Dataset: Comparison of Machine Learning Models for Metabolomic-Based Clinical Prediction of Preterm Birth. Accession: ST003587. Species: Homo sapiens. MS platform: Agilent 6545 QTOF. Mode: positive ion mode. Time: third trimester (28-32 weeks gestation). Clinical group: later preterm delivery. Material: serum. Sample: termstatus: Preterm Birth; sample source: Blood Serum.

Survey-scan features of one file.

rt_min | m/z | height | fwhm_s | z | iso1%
5.28 | 996.589 | 4.8e2 | 13 | - | -
5.29 | 279.120 | 1.2e3 | 5 | - | -
5.29 | 386.240 | 1.1e3 | 5 | - | -
5.29 | 321.130 | 1.0e3 | 10 | - | -
5.29 | 208.130 | 2.1e3 | 5 | - | -
5.29 | 497.308 | 6.8e2 | 7 | - | -
5.30 | 231.158 | 2.8e3 | 3 | - | -
5.30 | 206.115 | 1.0e3 | 4 | - | -
5.31 | 144.062 | 6.0e2 | 4 | - | -
5.31 | 343.172 | 2.6e3 | 6 | 1 | 19
5.32 | 329.156 | 8.3e2 | 6 | - | -
5.32 | 261.110 | 2.5e3 | 3 | - | -
5.33 | 597.344 | 4.5e2 | 5 | - | -
5.33 | 238.141 | 1.3e3 | 3 | - | -
5.33 | 198.148 | 5.4e2 | 4 | - | -
5.34 | 216.159 | 8.4e2 | 3 | - | -
5.34 | 450.241 | 5.4e2 | 4 | - | -
5.34 | 479.281 | 3.2e3 | 7 | 1 | 20
5.34 | 223.093 | 1.9e3 | 5 | - | -
5.34 | 245.114 | 8.4e2 | 4 | - | -
5.35 | 231.023 | 1.3e3 | 3 | - | -
5.35 | 327.176 | 5.9e2 | 5 | - | -
5.35 | 267.156 | 1.2e3 | 4 | - | -
5.36 | 449.234 | 5.3e2 | 8 | - | -
5.37 | 325.125 | 1.5e3 | 3 | - | -
5.37 | 291.119 | 4.4e2 | 5 | - | -
5.38 | 163.073 | 5.4e2 | 3 | - | -
5.38 | 265.141 | 5.3e2 | 12 | - | -
5.38 | 719.444 | 4.8e2 | 4 | - | -
5.38 | 608.375 | 5.4e2 | 5 | - | -
5.39 | 215.065 | 1.0e3 | 9 | - | -
5.40 | 275.089 | 4.4e2 | 2 | - | -
5.40 | 285.130 | 1.3e3 | 5 | - | -
5.41 | 218.211 | 1.2e3 | 3 | - | -
5.41 | 223.130 | 8.3e2 | 4 | - | -
5.41 | 179.106 | 4.7e2 | 5 | - | -
5.42 | 197.117 | 1.4e3 | 3 | - | -
5.42 | 207.099 | 1.3e3 | 4 | - | -
5.42 | 272.185 | 1.3e3 | 3 | - | -
5.42 | 311.145 | 7.9e2 | 4 | - | -
5.43 | 219.060 | 1.7e3 | 4 | - | -
5.43 | 157.085 | 9.7e2 | 4 | - | -
5.43 | 630.741 | 9.7e2 | 3 | 2 | 58
5.43 | 638.724 | 1.7e3 | 3 | 2 | 68
5.43 | 619.750 | 1.6e3 | 4 | 2 | 69
5.44 | 127.539 | 2.6e3 | 3 | - | -
5.44 | 213.043 | 9.0e2 | 4 | - | -
5.44 | 523.307 | 2.0e3 | 7 | - | -
5.44 | 639.724 | 5.0e2 | 5 | - | -
5.45 | 237.110 | 1.1e3 | 7 | - | -
5.45 | 101.043 | 6.5e2 | 3 | - | -
5.45 | 247.086 | 1.3e3 | 3 | - | -
5.45 | 107.069 | 8.1e2 | 3 | - | -
5.46 | 209.114 | 9.2e2 | 6 | - | -
5.46 | 121.556 | 9.0e2 | 3 | - | -
5.47 | 373.182 | 1.1e3 | 3 | - | -
5.47 | 425.299 | 1.5e3 | 3 | 1 | 20
5.48 | 299.182 | 5.0e2 | 9 | - | -
5.48 | 287.146 | 1.9e3 | 3 | - | -
5.48 | 223.169 | 1.8e3 | 3 | - | -
5.48 | 279.120 | 1.7e3 | 8 | - | -
5.48 | 343.171 | 1.1e3 | 5 | - | -
5.48 | 241.104 | 5.0e2 | 11 | - | -
5.48 | 221.078 | 4.6e2 | 5 | - | -
5.49 | 386.240 | 6.6e2 | 3 | - | -
5.49 | 608.376 | 5.0e2 | 4 | - | -
5.49 | 238.141 | 4.9e2 | 3 | - | -
5.49 | 241.204 | 3.1e3 | 3 | 2 | 31
5.49 | 191.068 | 2.1e3 | 3 | - | -
5.49 | 139.112 | 4.5e2 | 2 | - | -
5.50 | 139.006 | 1.3e3 | 6 | - | -
5.50 | 180.033 | 1.2e3 | 6 | - | -
5.50 | 123.080 | 1.2e3 | 4 | - | -
5.50 | 260.033 | 7.7e2 | 6 | - | -
5.50 | 182.190 | 6.9e2 | 3 | - | -
5.50 | 253.104 | 6.3e2 | 14 | - | -
5.50 | 268.085 | 6.3e2 | 5 | - | -
5.50 | 165.067 | 5.6e2 | 6 | - | -
5.50 | 125.096 | 3.2e3 | 4 | - | -
5.50 | 245.069 | 2.6e3 | 6 | - | -
5.50 | 243.031 | 2.0e3 | 5 | - | -
5.50 | 157.017 | 2.0e3 | 6 | - | -
5.50 | 259.119 | 1.7e3 | 3 | 2 | 23
5.50 | 135.048 | 1.4e3 | 7 | - | -
5.50 | 647.231 | 1.2e3 | 3 | 1 | 28
5.50 | 95.086 | 8.6e2 | 4 | - | -
5.50 | 261.041 | 6.9e2 | 5 | - | -
5.50 | 107.085 | 6.6e2 | 5 | - | -
5.50 | 453.115 | 5.3e2 | 4 | - | -
5.50 | 213.049 | 5.1e2 | 3 | - | -
5.50 | 283.052 | 5.0e2 | 6 | - | -
5.50 | 135.080 | 4.8e2 | 3 | - | -
5.50 | 209.048 | 4.7e2 | 14 | - | -
5.51 | 430.129 | 3.0e3 | 3 | - | -
5.51 | 335.143 | 2.7e3 | 3 | - | -
5.51 | 255.057 | 1.7e3 | 4 | - | -
5.51 | 517.231 | 1.5e3 | 2 | 1 | 25
5.51 | 523.247 | 1.5e3 | 2 | 1 | 25
5.51 | 251.086 | 8.4e2 | 6 | - | -
5.51 | 143.107 | 8.4e2 | 4 | - | -
5.51 | 140.068 | 5.1e2 | 12 | - | -
5.51 | 210.082 | 4.6e2 | 3 | - | -
5.51 | 625.249 | 3.1e3 | 3 | 1 | 23
5.51 | 189.112 | 2.8e3 | 3 | - | -
5.51 | 443.161 | 1.7e3 | 3 | 1 | 21
5.51 | 291.179 | 1.5e3 | 3 | - | -
5.51 | 437.145 | 1.4e3 | 4 | 1 | 20
5.51 | 399.186 | 1.3e3 | 3 | 1 | 38
5.51 | 631.265 | 1.2e3 | 2 | 1 | 30
5.51 | 155.060 | 1.0e3 | 7 | - | -
5.51 | 401.176 | 9.0e2 | 3 | - | -
5.51 | 829.318 | 5.6e2 | 3 | - | -
5.51 | 329.135 | 4.4e2 | 2 | - | -
5.52 | 253.140 | 2.1e3 | 5 | 1 | 14
5.52 | 153.090 | 9.6e2 | 4 | - | -
5.52 | 459.126 | 5.3e2 | 5 | - | -
5.52 | 398.138 | 4.8e2 | 2 | - | -
5.53 | 95.049 | 4.8e2 | 4 | - | -
5.53 | 125.541 | 1.4e3 | 6 | - | -
5.53 | 647.293 | 1.2e3 | 2 | 1 | 23
5.53 | 475.161 | 6.5e2 | 3 | - | -
5.53 | 129.054 | 4.8e2 | 2 | - | -
5.54 | 459.189 | 3.0e3 | 3 | 1 | 16
5.54 | 324.150 | 5.8e2 | 2 | - | -
5.54 | 487.188 | 4.9e2 | 3 | - | -
5.54 | 375.197 | 4.9e2 | 11 | - | -
5.54 | 481.171 | 4.7e2 | 3 | - | -
5.54 | 250.165 | 4.4e2 | 3 | - | -
5.54 | 487.250 | 1.3e3 | 3 | - | -
5.54 | 509.232 | 1.0e3 | 3 | - | -
5.54 | 271.090 | 7.6e2 | 4 | - | -
5.54 | 252.111 | 5.5e2 | 2 | - | -
5.54 | 497.308 | 5.3e2 | 5 | - | -
5.55 | 156.560 | 1.9e3 | 4 | - | -
5.55 | 160.057 | 7.6e2 | 8 | - | -
5.55 | 178.087 | 6.5e2 | 3 | - | -
5.56 | 101.060 | 1.6e3 | 7 | - | -
5.56 | 567.333 | 1.2e3 | 7 | - | -
5.56 | 453.185 | 4.7e2 | 3 | - | -
5.56 | 223.130 | 9.4e2 | 12 | - | -
5.56 | 132.080 | 4.5e2 | 3 | - | -
5.57 | 329.156 | 7.3e2 | 6 | - | -
5.58 | 349.094 | 4.7e2 | 2 | - | -
5.58 | 217.989 | 6.5e2 | 4 | - | -
5.58 | 225.146 | 6.2e2 | 6 | - | -
5.59 | 269.136 | 2.4e3 | 9 | 1 | 14
5.59 | 235.154 | 1.6e3 | 6 | - | -
5.59 | 179.002 | 1.2e3 | 3 | - | -
5.59 | 297.130 | 4.4e2 | 6 | - | -
5.60 | 239.125 | 1.1e3 | 5 | - | -
5.60 | 197.115 | 1.3e3 | 6 | - | -
5.60 | 345.187 | 5.0e2 | 11 | - | -
5.60 | 126.549 | 4.7e2 | 4 | - | -
5.61 | 281.099 | 1.3e3 | 5 | - | -
5.61 | 155.107 | 5.6e2 | 7 | - | -
5.62 | 209.093 | 2.8e3 | 3 | 2 | 17
5.62 | 271.115 | 2.4e3 | 4 | - | -
5.62 | 249.109 | 2.2e3 | 6 | 1 | 15
5.62 | 417.178 | 1.3e3 | 3 | - | -
5.62 | 205.083 | 9.4e2 | 10 | - | -
5.62 | 245.174 | 8.2e2 | 3 | - | -
5.62 | 201.096 | 6.7e2 | 3 | - | -
5.62 | 208.130 | 6.1e2 | 5 | - | -
5.63 | 304.153 | 8.8e2 | 3 | - | -
5.63 | 231.106 | 5.5e2 | 4 | - | -
5.63 | 351.110 | 5.4e2 | 3 | - | -
5.63 | 221.078 | 1.6e3 | 3 | - | -
5.63 | 216.159 | 1.5e3 | 4 | - | -
5.63 | 217.081 | 1.5e3 | 4 | - | -
5.63 | 161.065 | 9.4e2 | 5 | - | -
5.63 | 71.086 | 7.3e2 | 4 | - | -
5.63 | 611.360 | 7.0e2 | 7 | - | -
5.63 | 444.315 | 5.2e2 | 7 | - | -
5.64 | 191.128 | 2.6e3 | 3 | 1 | 12
5.64 | 99.080 | 1.7e3 | 4 | - | -
5.64 | 172.027 | 1.3e3 | 5 | - | -
5.64 | 292.070 | 1.3e3 | 4 | - | -
5.64 | 465.200 | 1.1e3 | 3 | - | -
5.64 | 218.087 | 1.1e3 | 3 | - | -
5.64 | 109.101 | 7.7e2 | 6 | - | -
5.64 | 136.056 | 7.4e2 | 4 | - | -
5.64 | 202.112 | 7.2e2 | 3 | - | -
5.64 | 434.158 | 7.0e2 | 2 | - | -
5.64 | 149.012 | 6.4e2 | 4 | - | -
5.64 | 198.148 | 5.6e2 | 3 | - | -
5.64 | 188.000 | 2.5e3 | 4 | - | -
5.64 | 117.091 | 9.0e2 | 5 | - | -
5.64 | 86.517 | 7.8e2 | 9 | - | -
5.64 | 291.051 | 4.5e2 | 2 | - | -
5.65 | 235.093 | 1.5e3 | 6 | - | -
5.65 | 156.068 | 1.1e3 | 4 | - | -
5.65 | 293.135 | 5.9e2 | 14 | - | -
5.65 | 265.141 | 5.8e2 | 10 | - | -
5.66 | 275.100 | 1.4e3 | 3 | - | -
5.67 | 177.088 | 1.6e3 | 4 | - | -
5.67 | 186.221 | 9.6e2 | 4 | - | -
5.68 | 234.112 | 8.1e2 | 4 | - | -
5.68 | 184.206 | 7.2e2 | 3 | - | -
5.68 | 301.161 | 6.4e2 | 7 | - | -
5.68 | 419.224 | 6.2e2 | 9 | - | -
